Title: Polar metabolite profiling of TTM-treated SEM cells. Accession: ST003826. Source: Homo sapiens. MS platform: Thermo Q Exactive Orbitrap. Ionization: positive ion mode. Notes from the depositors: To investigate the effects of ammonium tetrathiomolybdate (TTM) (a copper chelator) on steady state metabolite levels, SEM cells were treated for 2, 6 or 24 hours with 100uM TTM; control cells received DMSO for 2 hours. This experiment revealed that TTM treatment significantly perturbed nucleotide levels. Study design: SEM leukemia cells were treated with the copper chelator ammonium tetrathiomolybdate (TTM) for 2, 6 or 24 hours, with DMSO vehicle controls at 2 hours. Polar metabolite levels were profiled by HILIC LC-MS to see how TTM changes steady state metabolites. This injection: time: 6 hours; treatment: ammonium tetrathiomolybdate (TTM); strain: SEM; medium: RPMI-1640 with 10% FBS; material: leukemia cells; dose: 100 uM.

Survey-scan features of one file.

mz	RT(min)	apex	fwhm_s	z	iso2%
267.098	6.59	3.6e5	32	-	-
457.305	6.59	3.3e5	154	-	-
354.083	6.59	3.1e5	14	-	-
113.035	6.59	1.9e5	12	-	-
380.120	6.59	1.8e5	22	-	-
352.125	6.59	1.7e5	25	-	-
266.087	6.59	1.7e5	9	-	-
164.092	6.59	1.6e5	32	-	-
388.125	6.59	1.6e5	45	-	-
416.120	6.59	1.5e5	20	-	-
168.012	6.59	1.5e5	16	-	-
340.104	6.59	1.3e5	24	-	-
303.072	6.59	1.3e5	19	-	-
338.109	6.59	1.2e5	6	-	-
320.135	6.59	1.2e5	16	-	-
193.091	6.59	1.2e5	13	-	-
347.146	6.59	1.2e5	25	-	-
183.113	6.59	1.1e5	7	-	-
318.130	6.60	8.5e5	12	-	-
136.040	6.60	8.2e5	12	-	-
130.050	6.60	6.0e5	19	-	-
240.087	6.60	3.5e5	36	-	-
270.098	6.60	3.2e5	40	-	-
424.146	6.60	3.1e5	14	-	-
176.140	6.60	3.0e5	28	-	-
128.071	6.60	3.0e5	30	-	-
394.136	6.60	3.0e5	29	-	-
214.083	6.60	2.6e5	16	-	-
108.045	6.60	2.5e5	13	-	-
140.071	6.60	2.1e5	19	-	-
326.088	6.60	1.9e5	38	-	-
295.093	6.60	1.8e5	37	-	-
265.094	6.60	1.8e5	8	-	-
331.067	6.60	1.7e5	13	-	-
341.099	6.60	1.6e5	14	-	-
345.082	6.60	1.5e5	30	-	-
312.120	6.60	1.4e5	8	-	-
244.101	6.60	1.3e5	14	-	-
193.061	6.60	1.2e5	13	-	-
284.114	6.60	1.2e5	9	-	-
338.088	6.60	1.1e5	7	-	-
207.077	6.60	1.1e5	17	-	-
127.051	6.62	7.6e5	29	-	-
311.088	6.62	6.2e5	9	-	-
118.123	6.62	6.0e5	27	-	-
166.062	6.62	5.9e5	14	-	-
367.006	6.62	5.1e5	19	-	-
385.125	6.62	4.2e5	14	-	-
212.056	6.62	3.9e5	16	-	-
200.092	6.62	3.7e5	15	-	-
315.119	6.62	3.5e5	21	-	-
344.098	6.62	3.5e5	23	-	-
211.072	6.62	3.4e5	35	-	-
205.091	6.62	3.4e5	14	-	-
332.098	6.62	3.1e5	32	-	-
258.109	6.62	2.9e5	13	-	-
223.072	6.62	2.8e5	15	-	-
182.045	6.62	2.2e5	16	-	-
316.114	6.62	2.1e5	35	-	-
265.082	6.62	2.0e5	15	-	-
299.088	6.62	2.0e5	24	-	-
270.061	6.62	2.0e5	31	-	-
310.093	6.62	1.7e5	23	-	-
348.093	6.62	1.7e5	35	-	-
386.109	6.62	1.7e5	19	-	-
319.067	6.62	1.6e5	15	-	-
288.072	6.62	1.6e5	14	-	-
275.088	6.62	1.5e5	16	-	-
317.087	6.62	1.3e5	21	-	-
310.113	6.62	1.3e5	12	-	-
212.067	6.62	1.3e5	5	-	-
186.040	6.62	1.2e5	13	-	-
185.064	6.62	1.1e5	10	-	-
168.066	6.64	7.5e5	16	-	-
205.119	6.64	4.8e5	10	-	-
146.082	6.64	4.8e5	25	-	-
392.120	6.64	2.2e5	29	-	-
134.082	6.64	2.1e5	36	-	-
325.104	6.64	2.0e5	50	-	-
138.019	6.64	1.9e5	10	-	-
236.094	6.64	1.9e5	5	-	-
287.088	6.64	1.8e5	27	-	-
282.060	6.64	1.7e5	22	-	-
372.093	6.64	1.6e5	13	-	-
207.125	6.64	1.6e5	43	-	-
363.141	6.64	1.5e5	15	-	-
406.136	6.64	1.5e5	43	-	-
359.060	6.64	1.5e5	14	-	-
360.093	6.64	1.5e5	35	-	-
239.067	6.64	1.3e5	7	-	-
449.339	6.64	1.2e5	24	-	-
293.197	6.64	1.2e5	37	-	-
390.104	6.64	1.2e5	21	-	-
266.067	6.64	1.2e5	8	-	-
96.045	6.64	1.2e5	6	-	-
208.082	6.64	1.0e5	14	-	-
305.087	6.66	5.6e5	12	-	-
266.078	6.66	2.3e5	12	-	-
216.098	6.66	1.7e5	12	-	-
327.070	6.66	1.7e5	10	-	-
360.130	6.66	1.3e5	15	-	-
318.083	6.66	1.2e5	9	-	-
241.083	6.68	7.0e5	15	-	-
190.108	6.68	6.7e5	29	-	-
158.045	6.68	6.4e5	15	-	-
298.093	6.68	3.8e5	22	-	-
354.104	6.68	3.2e5	10	-	-
305.135	6.68	3.2e5	65	-	-
312.093	6.68	2.7e5	21	-	-
261.145	6.68	2.6e5	15	-	-
130.087	6.68	2.4e5	38	-	-
241.094	6.68	2.2e5	10	-	-
238.071	6.68	2.0e5	30	-	-
560.000	6.68	2.0e5	13	-	-
350.145	6.68	2.0e5	14	-	-
342.082	6.68	1.6e5	25	-	-
378.104	6.68	1.5e5	24	-	-
329.099	6.68	1.4e5	13	-	-
208.061	6.68	1.3e5	10	-	-
312.108	6.68	1.2e5	19	-	-
285.109	6.70	9.1e5	21	1	-
161.093	6.70	8.6e5	31	-	-
195.077	6.70	5.5e5	23	-	-
316.103	6.70	4.7e5	27	-	-
129.103	6.70	2.3e5	29	-	-
357.105	6.70	1.9e5	6	-	-
211.012	6.70	1.7e5	12	-	-
238.093	6.70	1.1e5	27	-	-
195.038	6.72	9.0e5	17	-	-
248.113	6.72	5.8e5	32	-	-
142.098	6.72	5.5e5	37	-	-
190.083	6.72	2.5e5	13	-	-
296.077	6.72	2.2e5	40	-	-
252.087	6.72	1.8e5	16	-	-
345.130	6.72	1.5e5	38	-	-
440.945	6.72	1.3e5	12	-	-
284.198	6.72	1.2e5	36	-	-
196.061	6.74	7.5e5	30	-	-
90.092	6.74	6.7e5	22	-	-
361.077	6.74	2.2e5	30	-	-
276.119	6.74	2.0e5	17	-	-
272.125	6.74	1.9e5	31	-	-
277.104	6.74	1.7e5	15	-	-
158.059	6.74	1.5e5	10	-	-
151.080	6.74	1.4e5	16	-	-
291.113	6.74	1.3e5	6	-	-
172.097	6.74	1.0e5	6	-	-
190.050	6.74	1.0e5	8	-	-
322.125	6.76	2.9e5	15	-	-
215.075	6.76	1.6e5	13	-	-
366.140	6.76	1.5e5	31	-	-
182.049	6.80	2.4e5	12	-	-
293.118	6.80	2.2e5	12	-	-
179.043	6.80	2.1e5	13	-	-
296.149	6.80	2.0e5	9	-	-
192.051	6.80	1.8e5	8	-	-
171.041	6.80	1.3e5	10	-	-
354.130	6.80	1.2e5	8	-	-
214.033	6.80	1.1e5	6	-	-
396.087	6.80	1.1e5	8	-	-
250.093	6.82	7.0e5	25	-	-
114.055	6.82	4.9e5	24	-	-
194.067	6.82	3.8e5	10	-	-
215.114	6.82	3.2e5	13	-	-
216.051	6.82	1.8e5	15	-	-
118.050	6.82	1.6e5	47	-	-
162.009	6.82	1.5e5	62	-	-
306.100	6.82	1.4e5	8	-	-
123.081	6.82	1.3e5	19	-	-
290.135	6.84	2.9e5	13	-	-
330.119	6.84	2.0e5	46	-	-
117.114	6.84	1.9e5	23	-	-
85.029	6.84	1.2e5	19	-	-
119.090	6.86	5.3e5	58	-	-
123.097	6.86	2.0e5	10	-	-
193.061	6.86	1.9e5	15	-	-
100.076	6.86	1.4e5	16	-	-
382.136	6.86	1.3e5	14	-	-
202.119	6.87	7.3e5	33	-	-
272.088	6.87	6.5e5	15	-	-
288.108	6.87	5.5e5	32	-	-
148.061	6.87	3.6e5	17	-	-
238.129	6.87	3.0e5	12	-	-
103.039	6.87	2.5e5	19	-	-
228.098	6.87	2.2e5	31	-	-
89.108	6.87	2.0e5	65	-	-
136.061	6.87	1.8e5	30	-	-
260.124	6.87	1.4e5	19	-	-
210.124	6.87	1.4e5	12	-	-
188.056	6.87	1.3e5	13	-	-
109.102	6.87	1.3e5	21	-	-
230.114	6.87	1.2e5	9	-	-
300.120	6.87	1.2e5	8	-	-
242.103	6.87	1.1e5	21	-	-
281.140	6.87	1.1e5	9	-	-
260.113	6.89	6.4e5	16	-	-
444.381	6.89	4.3e5	259	-	-
178.160	6.89	3.8e5	172	-	-
210.077	6.89	3.8e5	30	-	-
170.118	6.89	2.4e5	34	-	-
156.139	6.89	2.4e5	84	-	-
285.120	6.89	2.1e5	13	-	-
233.077	6.89	2.0e5	10	-	-
262.112	6.89	2.0e5	58	-	-
175.072	6.89	1.6e5	20	-	-
331.065	6.89	1.6e5	12	-	-
181.061	6.89	1.5e5	39	-	-
254.114	6.89	1.4e5	13	-	-
320.135	6.89	1.3e5	12	-	-
449.339	6.89	1.3e5	9	-	-
380.120	6.89	1.2e5	17	-	-
367.095	6.89	9.1e4	13	-	-
215.067	6.91	6.4e5	45	-	-
220.130	6.91	1.7e5	10	-	-
140.071	6.91	1.4e5	13	-	-
106.087	6.91	1.1e5	9	-	-
116.144	6.91	9.6e4	5	-	-
213.060	6.93	3.3e5	12	-	-
336.177	6.93	2.0e5	12	-	-
326.072	6.93	1.5e5	17	-	-
101.035	6.93	1.3e5	15	-	-
166.072	6.93	1.3e5	19	-	-
275.088	6.93	1.3e5	15	-	-
109.040	6.95	4.0e5	17	-	-
156.102	6.95	3.6e5	17	-	-
173.067	6.95	2.2e5	16	-	-
315.093	6.95	1.8e5	16	-	-
347.146	6.95	1.5e5	33	-	-
445.384	6.95	1.1e5	20	-	-
190.091	6.97	5.5e5	15	-	-
137.035	6.97	4.8e5	14	-	-
155.011	6.97	3.6e5	15	-	-
123.041	6.97	2.0e5	43	-	-
197.057	6.97	1.6e5	22	-	-
377.156	6.97	1.4e5	13	-	-
161.056	6.97	1.4e5	9	-	-
452.396	6.97	1.3e5	12	-	-
230.141	6.99	3.2e5	97	-	-
230.086	6.99	2.9e5	13	-	-
722.512	6.99	2.7e5	58	-	-
265.082	6.99	1.6e5	8	-	-
310.177	6.99	1.4e5	16	-	-
237.071	6.99	1.4e5	12	-	-
324.093	6.99	1.3e5	16	-	-
194.049	7.01	3.1e5	38	-	-
271.141	7.01	2.6e5	16	-	-
166.098	7.01	2.0e5	92	-	-
272.144	7.01	1.2e5	14	-	-
159.158	7.03	4.2e5	80	-	-
152.071	7.03	1.3e5	15	-	-
112.087	7.03	1.2e5	16	-	-
156.049	7.03	1.2e5	10	-	-
117.068	7.05	9.6e5	9	-	-
128.144	7.05	1.4e5	23	-	-
394.354	7.05	1.2e5	17	-	-
125.108	7.05	1.1e5	12	-	-
327.159	7.07	6.4e5	21	-	-
140.127	7.07	4.7e5	154	-	-
186.124	7.07	1.6e5	29	-	-
155.107	7.07	1.6e5	21	-	-
198.150	7.07	1.5e5	33	-	-
440.945	7.07	1.3e5	10	-	-
190.050	7.07	1.3e5	24	-	-
378.141	7.07	1.2e5	9	-	-
448.146	7.07	1.1e5	14	-	-
158.118	7.07	9.6e4	9	-	-
380.338	7.09	1.3e5	44	-	-
526.433	7.09	1.3e5	18	-	-
219.020	7.09	1.1e5	8	-	-
121.081	7.11	8.1e5	20	-	-
265.082	7.11	1.3e5	13	-	-
106.087	7.11	1.2e5	12	-	-
158.093	7.12	5.2e5	17	-	-
116.078	7.12	3.5e5	18	-	-
121.088	7.12	1.9e5	13	-	-
270.117	7.12	1.3e5	23	-	-
195.038	7.14	4.3e5	14	-	-
157.098	7.14	3.9e5	16	-	-
294.133	7.14	2.8e5	14	-	-
164.067	7.14	2.0e5	35	-	-
150.067	7.14	1.3e5	9	-	-
424.365	7.14	1.3e5	16	-	-
232.113	7.16	2.1e5	13	-	-
286.250	7.16	1.5e5	82	-	-
354.203	7.16	1.5e5	10	-	-
154.134	7.16	1.3e5	28	-	-
331.003	7.16	1.1e5	13	-	-
209.093	7.16	1.1e5	5	-	-
251.047	7.16	9.0e4	9	-	-
263.070	7.18	2.0e5	9	-	-
109.102	7.18	1.3e5	10	-	-
199.181	7.18	1.0e5	14	-	-
196.072	7.20	1.4e5	14	-	-
164.144	7.22	3.0e5	189	-	-
786.166	7.22	2.8e5	17	-	-
189.124	7.22	2.1e5	20	-	-
174.053	7.22	2.1e5	12	-	-
449.339	7.22	1.7e5	25	-	-
402.126	7.22	1.4e5	7	-	-
115.087	7.22	1.3e5	29	-	-
269.114	7.24	9.2e5	35	-	-
157.134	7.24	2.5e5	95	-	-
261.072	7.24	1.9e5	22	-	-
408.151	7.24	1.5e5	17	-	-
155.107	7.24	1.4e5	21	-	-
312.071	7.24	1.3e5	8	-	-
390.140	7.24	1.1e5	20	-	-
182.166	7.26	6.9e5	137	-	-
202.083	7.26	2.4e5	17	-	-
130.159	7.28	9.1e5	101	-	-
124.087	7.28	9.0e5	614	-	-
113.035	7.28	4.8e5	16	-	-
210.197	7.28	4.5e5	157	-	-
336.157	7.28	3.0e5	20	-	-
186.197	7.28	2.1e5	105	-	-
448.365	7.28	1.8e5	84	-	-
310.093	7.28	1.7e5	10	-	-
349.170	7.28	1.6e5	13	-	-
150.998	7.28	1.5e5	9	-	-
203.075	7.28	1.4e5	20	-	-
140.071	7.28	1.4e5	21	-	-
410.130	7.28	1.1e5	16	-	-
208.061	7.28	1.1e5	9	-	-
300.202	7.28	1.1e5	21	-	-
254.033	7.30	8.7e5	12	-	-
238.073	7.30	6.7e5	16	-	-
359.109	7.30	5.9e5	18	-	-
341.099	7.30	4.2e5	22	-	-
258.988	7.30	3.9e5	13	-	-
313.070	7.30	2.3e5	10	-	-
165.051	7.30	2.2e5	22	-	-
209.012	7.30	1.8e5	15	-	-
350.021	7.30	1.7e5	9	-	-
215.075	7.30	1.3e5	9	-	-
313.177	7.30	1.2e5	10	-	-
244.094	7.30	1.1e5	6	-	-
373.076	7.32	1.3e5	39	-	-
227.056	7.34	2.3e5	14	-	-
299.124	7.34	1.6e5	16	-	-
151.050	7.34	1.5e5	15	-	-
200.092	7.34	1.5e5	9	-	-
127.076	7.35	5.3e5	15	-	-
305.087	7.35	3.6e5	26	-	-
276.999	7.35	3.5e5	14	-	-
173.082	7.35	2.2e5	14	-	-
459.141	7.35	2.1e5	8	-	-
391.012	7.35	2.1e5	10	-	-
275.076	7.35	1.4e5	13	-	-
382.135	7.35	1.3e5	7	-	-
420.115	7.35	1.3e5	10	-	-
130.068	7.37	7.8e5	16	-	-
191.106	7.37	6.1e5	13	-	-
119.049	7.37	5.2e5	17	-	-
229.155	7.37	4.9e5	18	-	-
347.097	7.37	2.7e5	29	-	-
118.065	7.37	2.7e5	33	-	-
210.101	7.37	2.0e5	130	-	-
87.092	7.37	1.8e5	48	-	-
156.066	7.39	6.9e5	46	-	-
163.006	7.39	5.2e5	16	-	-
147.044	7.39	5.2e5	16	-	-
279.100	7.39	4.7e5	22	-	-
156.075	7.39	4.6e5	13	-	-
243.029	7.39	4.1e5	21	-	-
402.016	7.39	3.2e5	13	-	-
255.017	7.39	2.2e5	15	-	-
344.135	7.39	2.2e5	21	-	-
261.080	7.39	2.0e5	17	-	-
122.060	7.39	1.9e5	10	-	-
348.141	7.39	1.9e5	25	-	-
536.167	7.39	1.5e5	46	-	-
197.056	7.39	1.5e5	13	-	-
277.104	7.39	1.5e5	9	-	-
128.071	7.41	6.4e5	14	-	-
143.046	7.41	2.2e5	38	-	-
233.066	7.41	2.1e5	50	-	-
355.115	7.41	1.8e5	15	-	-
336.110	7.41	1.6e5	9	-	-
384.093	7.41	1.5e5	25	-	-
72.045	7.41	1.3e5	25	-	-
193.091	7.41	1.3e5	10	-	-
168.030	7.43	4.2e5	26	-	-
413.141	7.43	2.5e5	15	-	-
275.136	7.43	2.4e5	16	-	-
329.135	7.43	2.2e5	25	-	-
333.130	7.43	1.6e5	66	-	-
100.076	7.43	1.5e5	41	-	-
340.104	7.43	1.3e5	9	-	-
276.072	7.45	6.1e5	24	-	-
197.093	7.45	3.9e5	20	-	-
189.079	7.45	3.3e5	13	-	-
189.080	7.45	2.9e5	12	-	-
144.175	7.45	2.4e5	83	-	-
303.100	7.45	1.9e5	8	-	-
157.033	7.45	1.8e5	15	-	-
329.098	7.45	1.8e5	31	-	-
240.051	7.45	1.8e5	23	-	-
317.098	7.45	1.3e5	10	-	-
209.093	7.47	3.9e5	15	-	-
352.136	7.47	2.6e5	14	-	-
